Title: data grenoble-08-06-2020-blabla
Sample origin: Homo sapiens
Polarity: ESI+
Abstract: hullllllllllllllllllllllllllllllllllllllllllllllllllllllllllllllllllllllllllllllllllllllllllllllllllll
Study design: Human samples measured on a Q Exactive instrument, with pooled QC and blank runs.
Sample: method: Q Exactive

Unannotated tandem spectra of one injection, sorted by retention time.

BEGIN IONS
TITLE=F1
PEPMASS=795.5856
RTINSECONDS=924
60.0825 9
71.0747 5
81.0718 2
86.0984 43
87.1015 4
98.9862 3
104.1090 3
125.0019 23
146.9840 10
184.0762 100
185.0797 12
758.5779 4
780.5618 5
781.5624 3
782.5781 3
783.5757 2
END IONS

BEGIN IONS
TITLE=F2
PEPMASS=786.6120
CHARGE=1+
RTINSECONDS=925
60.0825 9
71.0748 4
86.0984 39
98.9862 3
104.1090 3
125.0019 24
184.0762 100
185.0797 3
786.6097 63
END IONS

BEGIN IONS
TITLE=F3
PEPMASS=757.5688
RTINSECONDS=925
60.0825 9
71.0748 3
86.0984 40
87.1019 3
98.9860 3
104.1089 3
125.0020 25
146.9842 2
184.0763 100
185.0798 7
757.5723 27
END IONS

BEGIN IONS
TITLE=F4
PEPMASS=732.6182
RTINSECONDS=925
60.0826 8
71.0748 4
86.0984 38
98.9863 3
104.1091 3
125.0020 24
184.0763 100
185.0800 4
END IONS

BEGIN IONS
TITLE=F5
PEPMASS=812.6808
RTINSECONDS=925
60.0825 10
71.0748 4
86.0984 41
87.1017 5
98.9862 3
104.1090 3
125.0020 26
184.0763 100
185.0799 12
186.0809 3
END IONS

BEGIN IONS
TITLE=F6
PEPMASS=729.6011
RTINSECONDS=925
60.0826 8
71.0748 3
86.0984 37
98.9863 3
104.1090 3
125.0020 25
184.0763 100
729.6033 52
END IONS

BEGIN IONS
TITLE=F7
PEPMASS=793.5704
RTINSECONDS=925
57.0716 3
60.0825 9
67.0560 3
71.0748 7
81.0718 3
86.0984 47
87.1016 5
95.0875 2
98.9861 4
104.1091 3
125.0020 25
146.9841 12
184.0763 100
185.0798 11
758.5798 4
780.5624 9
781.5660 5
782.5788 4
END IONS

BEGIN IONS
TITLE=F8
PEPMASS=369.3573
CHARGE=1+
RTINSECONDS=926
67.0560 9
69.0717 8
81.0718 16
83.0874 6
93.0720 6
95.0875 17
105.0720 8
107.0875 8
109.1032 15
119.0877 7
121.1034 5
133.1033 6
135.1190 12
147.1191 20
149.1347 6
161.1350 17
175.1508 5
369.3571 100
END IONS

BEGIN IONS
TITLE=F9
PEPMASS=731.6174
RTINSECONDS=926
60.0826 8
71.0749 3
86.0984 35
98.9862 3
104.1090 3
125.0020 24
184.0763 100
731.6183 53
END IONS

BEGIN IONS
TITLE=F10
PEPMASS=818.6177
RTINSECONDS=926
57.0716 2
60.0826 9
71.0748 7
86.0984 51
98.9861 4
104.1090 3
125.0020 28
146.9840 7
184.0763 100
804.5688 2
818.6161 75
END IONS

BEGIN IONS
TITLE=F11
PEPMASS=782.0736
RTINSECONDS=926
60.0825 8
71.0748 5
86.0984 44
98.9862 4
104.1092 3
125.0020 25
146.9840 8
184.0763 100
END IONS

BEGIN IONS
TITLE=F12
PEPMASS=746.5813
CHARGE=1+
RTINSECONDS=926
60.0826 9
71.0749 4
86.0984 41
98.9864 3
104.1090 3
125.0020 25
184.0764 100
185.0801 4
746.5860 48
END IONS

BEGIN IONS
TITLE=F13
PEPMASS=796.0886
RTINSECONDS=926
60.0826 10
71.0748 5
86.0984 43
87.1016 3
98.9862 3
104.1091 2
125.0020 24
146.9841 6
184.0763 100
185.0800 8
758.5873 2
END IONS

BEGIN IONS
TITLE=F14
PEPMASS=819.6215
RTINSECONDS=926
57.0716 2
60.0825 9
67.0562 2
71.0748 8
86.0984 52
87.1018 4
98.9862 4
104.1090 3
125.0020 31
146.9840 10
184.0763 100
185.0799 11
804.5651 2
805.5662 2
806.5768 5
819.6205 68
END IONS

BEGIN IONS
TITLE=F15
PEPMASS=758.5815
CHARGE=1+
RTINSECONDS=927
60.0825 8
71.0748 4
86.0984 37
98.9861 3
104.1090 2
125.0020 22
184.0763 100
758.5808 75
END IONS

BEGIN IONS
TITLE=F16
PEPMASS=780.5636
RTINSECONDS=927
55.0559 2
57.0716 5
60.0826 3
67.0560 7
69.0717 2
71.0748 6
71.0873 4
81.0718 8
83.0875 2
86.0984 33
93.0719 2
95.0877 7
109.1032 3
125.0020 8
146.9841 33
184.0762 34
575.5125 2
780.5631 100
END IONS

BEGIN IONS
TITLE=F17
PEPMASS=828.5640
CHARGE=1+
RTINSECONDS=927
57.0717 5
67.0561 5
71.0748 5
71.0873 3
79.0562 4
81.0718 4
85.1031 2
86.0984 24
91.0562 6
93.0718 2
95.0875 4
105.0719 2
117.0720 2
125.0017 2
146.9841 26
184.0764 5
645.4949 4
828.5634 100
END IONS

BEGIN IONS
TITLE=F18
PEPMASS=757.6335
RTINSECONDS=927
60.0826 8
71.0748 3
86.0984 38
98.9862 3
104.1091 3
125.0020 26
184.0763 100
185.0798 6
757.6251 19
END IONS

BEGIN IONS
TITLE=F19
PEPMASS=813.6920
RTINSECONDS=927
60.0825 9
71.0748 5
86.0984 40
87.1016 5
98.9861 3
104.1090 3
125.0020 26
184.0763 100
185.0798 14
186.0806 5
END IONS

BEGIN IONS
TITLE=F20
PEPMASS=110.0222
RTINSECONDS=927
78.0005 10
87.0060 100
88.0062 4
96.0114 15
99.0155 5
110.0220 17
END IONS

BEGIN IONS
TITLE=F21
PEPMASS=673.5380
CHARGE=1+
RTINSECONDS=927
60.0826 8
71.0748 4
86.0984 34
98.9860 3
104.1091 3
125.0020 23
184.0763 100
673.5379 53
END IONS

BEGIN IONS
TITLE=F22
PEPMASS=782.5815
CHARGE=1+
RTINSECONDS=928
60.0825 9
71.0748 5
86.0984 42
98.9862 3
104.1090 3
125.0020 27
146.9839 3
184.0763 100
782.5804 69
END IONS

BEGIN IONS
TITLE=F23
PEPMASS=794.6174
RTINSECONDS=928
60.0826 9
71.0748 5
86.0984 41
98.9862 3
104.1090 3
125.0020 23
146.9841 5
184.0763 100
185.0800 2
794.6152 57
END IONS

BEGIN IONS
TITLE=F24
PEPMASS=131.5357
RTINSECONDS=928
69.0716 7
86.0984 100
88.0063 48
97.0116 92
100.0163 8
111.0224 55
115.9662 11
116.9741 10
END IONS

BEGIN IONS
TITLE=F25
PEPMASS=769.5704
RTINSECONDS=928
57.0716 4
60.0825 8
67.0560 3
71.0748 5
71.0873 2
81.0718 3
86.0984 44
87.1016 4
95.0877 2
98.9862 4
104.1091 3
125.0020 26
146.9839 5
184.0763 100
185.0798 12
628.5466 5
758.5807 9
759.5819 2
END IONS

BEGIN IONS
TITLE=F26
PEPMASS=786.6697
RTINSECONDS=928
60.0825 9
71.0748 4
86.0984 43
98.9862 4
104.1090 3
125.0020 26
184.0763 100
185.0799 3
END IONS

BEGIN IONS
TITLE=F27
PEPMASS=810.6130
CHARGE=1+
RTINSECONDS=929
60.0825 10
71.0747 6
86.0984 45
98.9861 4
104.1088 3
125.0019 29
184.0762 100
810.6117 60
END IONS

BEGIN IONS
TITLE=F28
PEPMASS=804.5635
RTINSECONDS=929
55.0559 2
57.0716 4
67.0560 5
71.0748 5
71.0873 3
79.0561 3
81.0718 4
86.0984 26
91.0561 4
93.0719 2
95.0874 3
105.0720 2
119.0877 2
125.0019 4
146.9841 28
184.0762 13
621.4922 4
804.5630 100
END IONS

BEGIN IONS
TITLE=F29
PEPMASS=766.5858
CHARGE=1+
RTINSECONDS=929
60.0825 8
71.0748 4
86.0984 38
98.9861 3
104.1090 2
125.0020 23
184.0763 100
625.5270 3
766.5847 54
END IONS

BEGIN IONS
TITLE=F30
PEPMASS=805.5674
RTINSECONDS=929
57.0716 5
67.0560 4
71.0748 6
71.0873 3
79.0562 2
81.0719 3
85.1029 2
86.0984 28
87.1015 3
91.0562 4
93.0718 2
95.0875 4
105.0719 2
125.0018 7
146.9840 25
184.0762 19
622.4885 3
805.5652 100
END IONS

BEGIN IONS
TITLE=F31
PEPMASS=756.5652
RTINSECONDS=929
60.0825 8
71.0747 4
86.0983 40
98.9862 3
104.1091 2
125.0019 25
184.0762 100
756.5640 61
END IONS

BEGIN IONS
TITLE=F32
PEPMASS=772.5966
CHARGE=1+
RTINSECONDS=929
60.0825 9
71.0748 4
86.0984 39
98.9861 3
104.1089 2
125.0019 24
184.0762 100
772.5964 56
END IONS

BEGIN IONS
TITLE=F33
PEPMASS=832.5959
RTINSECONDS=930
56.0512 2
57.0716 3
60.0826 4
67.0560 3
71.0749 6
71.0875 2
79.0561 2
81.0718 3
86.0984 35
91.0562 4
93.0720 2
95.0876 3
98.9863 2
125.0020 12
146.9840 19
184.0763 49
649.5250 2
832.5946 100
END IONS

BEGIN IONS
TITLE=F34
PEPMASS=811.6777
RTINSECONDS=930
60.0825 8
71.0748 4
86.0984 37
87.1017 3
98.9861 3
104.1091 3
125.0020 23
184.0763 100
185.0798 11
END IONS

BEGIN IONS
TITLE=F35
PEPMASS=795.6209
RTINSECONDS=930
60.0825 9
71.0748 5
86.0984 40
87.1017 4
98.9863 3
104.1090 3
125.0020 24
146.9841 6
184.0763 100
185.0797 12
780.5577 3
795.6193 57
END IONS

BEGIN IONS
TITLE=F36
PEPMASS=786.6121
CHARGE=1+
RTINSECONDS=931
60.0825 8
71.0748 4
86.0984 37
98.9861 3
104.1090 3
125.0020 24
184.0763 100
185.0798 4
786.6095 55
END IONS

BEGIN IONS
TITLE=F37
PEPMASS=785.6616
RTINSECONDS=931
60.0825 8
71.0748 4
86.0984 40
87.1017 5
98.9862 3
104.1091 2
125.0020 27
184.0763 100
185.0799 11
END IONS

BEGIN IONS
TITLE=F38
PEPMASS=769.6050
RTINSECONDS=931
57.0716 4
60.0826 9
67.0561 3
71.0748 5
71.0874 3
86.0984 43
87.1017 5
91.0562 3
95.0875 3
98.9861 4
104.1091 3
125.0020 26
146.9841 4
184.0763 100
185.0798 11
628.5465 6
758.5810 7
769.6016 65
END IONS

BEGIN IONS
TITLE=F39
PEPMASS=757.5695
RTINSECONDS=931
60.0825 9
71.0748 3
86.0984 36
98.9862 3
104.1089 2
125.0019 24
184.0762 100
185.0799 5
END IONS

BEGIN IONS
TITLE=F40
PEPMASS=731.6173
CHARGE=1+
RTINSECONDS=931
60.0825 7
71.0748 3
86.0984 38
98.9862 3
104.1091 3
125.0019 24
184.0763 100
731.6174 53
END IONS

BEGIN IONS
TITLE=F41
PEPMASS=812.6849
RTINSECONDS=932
60.0826 9
71.0748 5
86.0984 40
87.1017 5
98.9862 4
104.1090 3
125.0020 27
184.0763 100
185.0799 12
186.0807 3
END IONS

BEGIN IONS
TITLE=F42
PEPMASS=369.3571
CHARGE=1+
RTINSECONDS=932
67.0560 10
69.0717 10
81.0718 17
83.0874 9
93.0718 8
95.0875 20
105.0719 12
107.0877 7
109.1032 19
119.0877 8
121.1033 6
133.1034 9
135.1189 13
147.1190 23
149.1347 7
161.1349 18
175.1509 7
369.3569 100
END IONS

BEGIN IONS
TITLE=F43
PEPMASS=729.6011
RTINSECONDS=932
60.0825 8
71.0748 3
86.0984 35
98.9862 2
104.1090 3
125.0019 22
184.0763 100
729.6016 55
END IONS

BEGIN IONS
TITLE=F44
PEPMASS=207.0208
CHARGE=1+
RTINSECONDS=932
84.9475 3
115.9662 100
116.9740 15
133.9768 42
138.9819 3
139.9902 2
156.9931 22
165.9935 8
184.0043 22
207.0205 10
END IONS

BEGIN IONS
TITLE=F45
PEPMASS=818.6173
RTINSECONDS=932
60.0825 9
71.0748 5
86.0984 44
98.9861 3
104.1090 4
125.0020 27
146.9842 2
184.0762 100
818.6171 56
END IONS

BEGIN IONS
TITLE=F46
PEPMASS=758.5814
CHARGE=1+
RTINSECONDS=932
60.0825 8
71.0748 4
86.0984 40
98.9861 3
104.1090 2
125.0019 24
184.0762 100
758.5803 63
END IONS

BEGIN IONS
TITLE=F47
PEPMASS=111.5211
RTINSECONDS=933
88.0062 100
89.0039 31
89.1198 3
97.0116 69
98.0092 19
100.0133 8
106.0170 5
END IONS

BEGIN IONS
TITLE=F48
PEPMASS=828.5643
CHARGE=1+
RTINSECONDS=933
57.0716 6
60.0825 3
67.0561 5
71.0748 8
71.0873 3
79.0561 4
81.0717 5
86.0984 39
91.0562 7
93.0719 3
95.0875 4
105.0719 2
125.0019 9
131.0876 2
146.9841 25
184.0762 26
645.4930 4
828.5623 100
END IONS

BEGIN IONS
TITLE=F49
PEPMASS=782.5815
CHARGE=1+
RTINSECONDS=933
60.0825 8
71.0748 4
86.0984 40
98.9861 3
104.1092 2
125.0020 23
184.0763 100
782.5804 63
END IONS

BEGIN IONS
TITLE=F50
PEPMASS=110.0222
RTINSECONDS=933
72.9390 3
78.0006 9
87.0060 100
88.0062 13
96.0113 12
97.0116 10
99.0155 3
110.0221 7
END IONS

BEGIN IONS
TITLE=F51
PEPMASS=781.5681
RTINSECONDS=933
57.0716 4
60.0825 6
67.0561 4
71.0748 7
71.0873 2
81.0718 5
86.0984 44
87.1016 5
95.0875 4
98.9860 3
104.1093 3
109.1031 2
125.0020 21
146.9841 17
163.0178 2
184.0762 67
185.0800 8
781.5659 100
END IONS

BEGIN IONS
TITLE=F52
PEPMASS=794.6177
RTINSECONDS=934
60.0826 8
71.0748 6
86.0984 48
98.9862 4
104.1091 4
125.0020 26
184.0763 100
794.6146 60
END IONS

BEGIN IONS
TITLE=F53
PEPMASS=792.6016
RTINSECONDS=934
60.0825 9
67.0561 2
71.0747 5
86.0984 46
98.9862 3
104.1090 4
125.0020 28
184.0763 100
651.5439 3
792.5999 66
END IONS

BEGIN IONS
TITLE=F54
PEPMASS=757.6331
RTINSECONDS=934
60.0825 9
71.0748 4
86.0984 40
98.9862 3
104.1090 3
125.0020 26
184.0763 100
185.0798 5
757.6237 21
END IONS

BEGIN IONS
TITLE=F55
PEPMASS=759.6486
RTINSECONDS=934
60.0825 8
71.0748 4
86.0984 37
87.1016 5
98.9862 3
104.1090 2
125.0020 25
184.0763 100
185.0798 13
END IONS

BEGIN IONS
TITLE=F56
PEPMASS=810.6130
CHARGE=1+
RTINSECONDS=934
60.0826 8
71.0748 5
86.0984 40
98.9862 3
104.1092 2
125.0020 24
184.0763 100
810.6133 56
END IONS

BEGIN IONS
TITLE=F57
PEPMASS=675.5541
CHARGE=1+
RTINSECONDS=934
60.0825 8
71.0748 3
86.0984 37
98.9862 3
104.1090 3
125.0020 23
184.0763 100
675.5529 47
END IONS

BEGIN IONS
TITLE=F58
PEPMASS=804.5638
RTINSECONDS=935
57.0716 6
60.0825 3
67.0560 6
71.0748 9
71.0874 4
79.0562 3
81.0718 5
86.0984 46
91.0562 4
93.0718 3
95.0876 5
104.1091 5
109.1032 3
125.0019 13
146.9841 17
163.0181 3
184.0762 36
804.5645 100
END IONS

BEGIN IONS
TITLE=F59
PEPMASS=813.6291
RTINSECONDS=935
60.0825 11
71.0748 7
86.0984 55
87.1016 5
98.9861 4
104.1090 6
125.0020 29
163.0180 3
184.0762 100
185.0798 12
186.0804 4
END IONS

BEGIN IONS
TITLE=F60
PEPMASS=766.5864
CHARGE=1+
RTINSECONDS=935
60.0825 9
71.0748 5
86.0984 43
91.0562 2
98.9862 3
104.1090 3
125.0020 28
184.0763 100
625.5264 4
766.5845 63
END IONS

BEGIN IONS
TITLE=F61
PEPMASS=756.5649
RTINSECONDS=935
60.0825 8
71.0748 4
86.0984 40
98.9861 3
104.1091 3
125.0019 25
184.0762 100
756.5644 62
END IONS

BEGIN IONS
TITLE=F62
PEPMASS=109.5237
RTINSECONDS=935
72.9390 2
78.0006 10
86.0083 8
87.0060 100
96.0114 16
98.0155 3
END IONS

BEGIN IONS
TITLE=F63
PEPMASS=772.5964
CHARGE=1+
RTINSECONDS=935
60.0825 8
71.0748 4
86.0984 40
98.9862 3
104.1090 4
125.0020 25
184.0763 100
772.5966 59
END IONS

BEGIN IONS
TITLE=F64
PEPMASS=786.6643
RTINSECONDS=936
60.0825 9
71.0748 4
86.0984 40
98.9862 3
104.1090 2
125.0020 25
184.0762 100
185.0797 3
END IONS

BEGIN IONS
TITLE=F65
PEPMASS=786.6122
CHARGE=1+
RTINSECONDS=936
60.0825 9
71.0748 5
86.0984 42
98.9861 3
104.1090 3
125.0020 26
184.0763 100
185.0797 4
786.6096 55
END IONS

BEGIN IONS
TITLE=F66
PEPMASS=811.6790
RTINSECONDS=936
60.0826 8
71.0748 4
86.0984 39
87.1017 3
98.9862 4
104.1091 3
125.0020 27
184.0764 100
185.0799 9
END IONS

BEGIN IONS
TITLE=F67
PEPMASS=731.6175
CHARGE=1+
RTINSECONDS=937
60.0826 10
71.0748 3
86.0984 35
98.9862 3
104.1091 3
125.0020 25
184.0763 100
731.6178 54
END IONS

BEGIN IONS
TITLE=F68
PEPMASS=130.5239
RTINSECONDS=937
51.9416 6
67.9366 28
68.9445 8
76.0034 7
78.9989 4
83.9316 6
84.0462 8
84.0826 7
85.0088 100
85.9473 5
94.0141 13
97.0096 23
97.0173 25
108.0249 67
118.9448 7
120.0257 9
126.9743 22
128.9535 9
END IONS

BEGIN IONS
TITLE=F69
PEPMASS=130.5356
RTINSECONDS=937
51.9415 7
67.9367 29
68.9446 6
76.0033 8
78.9989 5
83.9317 4
84.0463 8
84.0827 9
85.0088 100
85.9475 4
88.0062 6
94.0141 19
108.0248 76
118.9450 6
119.9531 5
120.0256 11
126.9741 16
128.9533 9
END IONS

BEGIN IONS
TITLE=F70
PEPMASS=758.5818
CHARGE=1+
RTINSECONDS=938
60.0825 7
71.0748 4
86.0984 36
98.9862 3
104.1091 2
125.0020 23
184.0763 100
758.5803 62
END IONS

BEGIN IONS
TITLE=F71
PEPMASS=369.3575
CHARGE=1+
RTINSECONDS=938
55.0560 5
67.0561 7
69.0718 7
81.0718 17
83.0875 7
93.0718 7
95.0876 17
105.0719 7
107.0876 7
109.1032 14
119.0875 6
121.1033 6
133.1034 6
135.1190 11
147.1191 21
149.1350 5
161.1351 14
369.3571 100
END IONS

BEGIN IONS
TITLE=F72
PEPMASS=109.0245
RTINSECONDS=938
70.9437 2
74.9995 2
77.0030 9
78.0006 3
86.0084 100
87.0060 33
95.0137 16
96.0113 4
98.0154 7
109.0244 5
END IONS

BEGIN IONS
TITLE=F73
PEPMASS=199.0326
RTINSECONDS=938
55.9361 14
72.9390 5
74.0983 5
78.9989 13
88.9705 5
97.0096 18
106.9940 55
125.0046 100
128.9528 25
130.0100 9
135.9475 9
146.9635 16
148.0207 12
153.9582 5
158.0053 60
158.9639 11
176.0161 38
176.9747 6
END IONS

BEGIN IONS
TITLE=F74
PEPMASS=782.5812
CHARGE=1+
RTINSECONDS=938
60.0825 9
71.0748 5
86.0983 44
98.9862 3
104.1089 3
125.0019 28
184.0762 100
782.5805 72
END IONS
